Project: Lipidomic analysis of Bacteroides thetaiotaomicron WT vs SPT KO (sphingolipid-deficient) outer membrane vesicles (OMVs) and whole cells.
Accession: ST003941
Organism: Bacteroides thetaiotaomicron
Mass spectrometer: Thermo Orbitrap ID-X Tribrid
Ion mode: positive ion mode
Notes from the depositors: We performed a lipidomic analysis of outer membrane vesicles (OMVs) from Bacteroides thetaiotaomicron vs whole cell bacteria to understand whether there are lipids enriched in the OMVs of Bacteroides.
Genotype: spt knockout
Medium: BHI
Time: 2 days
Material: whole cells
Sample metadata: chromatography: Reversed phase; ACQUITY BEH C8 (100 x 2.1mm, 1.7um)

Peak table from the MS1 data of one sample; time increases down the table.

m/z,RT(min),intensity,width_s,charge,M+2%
781.384,7.54,6.2e4,3,1,-
729.429,7.54,5.9e4,2,2,-
651.426,7.55,2.6e5,3,1,9
595.468,7.55,2.3e5,5,1,-
787.401,7.55,5.1e4,2,-,-
781.487,7.55,4.9e4,8,-,-
738.430,7.57,5.8e4,4,-,-
702.469,7.57,5.7e4,3,-,-
816.365,7.58,5.9e4,4,1,-
716.448,7.59,1.6e5,5,1,-
754.395,7.59,1.1e5,6,1,-
642.210,7.59,5.3e4,2,1,-
732.413,7.59,1.8e5,5,1,9
452.870,7.59,1.6e5,11,-,-
564.429,7.59,8.9e4,3,1,-
569.385,7.60,1.8e5,3,1,-
605.475,7.60,9.0e4,7,-,-
848.529,7.60,5.6e4,2,1,-
454.867,7.61,1.3e5,56,-,-
555.402,7.61,1.0e5,4,1,-
420.912,7.61,7.4e4,7,-,-
460.868,7.61,4.8e4,7,-,-
860.610,7.62,1.0e5,10,-,-
584.489,7.63,1.2e5,3,1,-
860.529,7.63,5.8e4,3,1,-
649.463,7.65,1.5e5,7,-,-
518.319,7.66,1.4e5,11,-,-
694.502,7.67,1.1e5,3,1,-
519.402,7.67,6.7e4,5,1,-
564.393,7.67,6.5e4,3,-,-
696.464,7.68,2.1e5,3,1,-
925.711,7.68,5.0e4,3,1,-
512.362,7.69,5.8e4,7,-,-
567.405,7.70,1.7e5,3,-,-
822.376,7.70,7.9e4,3,-,-
914.341,7.70,7.1e4,7,-,-
825.401,7.70,6.2e4,4,-,-
477.325,7.70,6.1e4,8,-,-
827.373,7.70,5.9e4,9,-,-
888.341,7.70,5.8e4,2,-,-
928.356,7.70,5.3e4,6,-,-
356.681,7.71,1.8e5,4,2,-
759.385,7.71,1.2e5,7,1,-
1040.127,7.71,1.1e5,4,2,-
1068.662,7.71,1.0e5,4,1,-
1079.654,7.71,1.0e5,4,2,-
878.369,7.71,9.6e4,4,-,-
726.387,7.71,9.2e4,4,2,-
922.339,7.71,8.7e4,4,-,-
509.351,7.71,8.3e4,8,-,-
821.355,7.71,8.2e4,4,-,-
491.340,7.71,7.1e4,3,-,-
784.382,7.71,7.0e4,4,-,-
710.384,7.71,6.7e4,4,-,-
1065.655,7.71,6.2e4,4,2,-
892.385,7.71,6.2e4,5,-,-
832.395,7.71,5.8e4,2,-,-
1370.349,7.71,5.6e4,3,-,-
570.458,7.71,5.4e4,7,-,-
1309.860,7.71,2.9e5,2,1,30
810.382,7.71,2.7e5,4,1,-
1006.133,7.71,2.5e5,3,2,-
694.513,7.71,2.3e5,5,1,-
1304.884,7.71,2.3e5,2,1,-
548.429,7.71,2.2e5,6,1,-
1294.397,7.71,2.1e5,2,1,-
1301.877,7.71,2.1e5,2,2,-
1312.869,7.71,2.0e5,2,2,-
778.366,7.71,2.0e5,4,1,-
1037.619,7.71,1.9e5,2,-,-
637.494,7.71,1.6e5,2,-,-
1334.850,7.71,1.5e5,3,2,-
1324.862,7.71,1.5e5,3,-,-
846.353,7.71,1.5e5,4,-,-
734.533,7.71,1.5e5,2,1,-
711.409,7.71,1.4e5,3,2,-
1283.404,7.71,1.4e5,2,-,-
737.403,7.71,1.4e5,5,1,-
674.909,7.71,1.4e5,3,-,-
1290.886,7.71,1.3e5,3,2,-
742.896,7.71,1.3e5,3,-,-
886.368,7.71,1.3e5,4,1,-
1057.672,7.71,1.3e5,4,2,-
1024.621,7.71,1.2e5,2,-,-
1009.141,7.71,1.1e5,3,2,-
639.494,7.71,1.1e5,4,1,-
1283.910,7.71,9.9e4,2,-,-
1320.851,7.71,9.6e4,2,2,-
1326.866,7.71,9.1e4,2,2,-
1037.118,7.71,8.1e4,3,1,-
733.444,7.71,8.0e4,3,-,-
860.369,7.71,7.9e4,5,1,-
523.366,7.71,7.6e4,5,-,-
1406.367,7.71,7.5e4,2,-,-
1375.899,7.71,6.7e4,3,2,-
765.402,7.71,6.7e4,4,-,-
1322.354,7.71,6.6e4,2,-,-
1386.890,7.71,6.4e4,4,2,-
1097.640,7.71,5.9e4,5,-,-
750.388,7.71,5.4e4,4,-,-
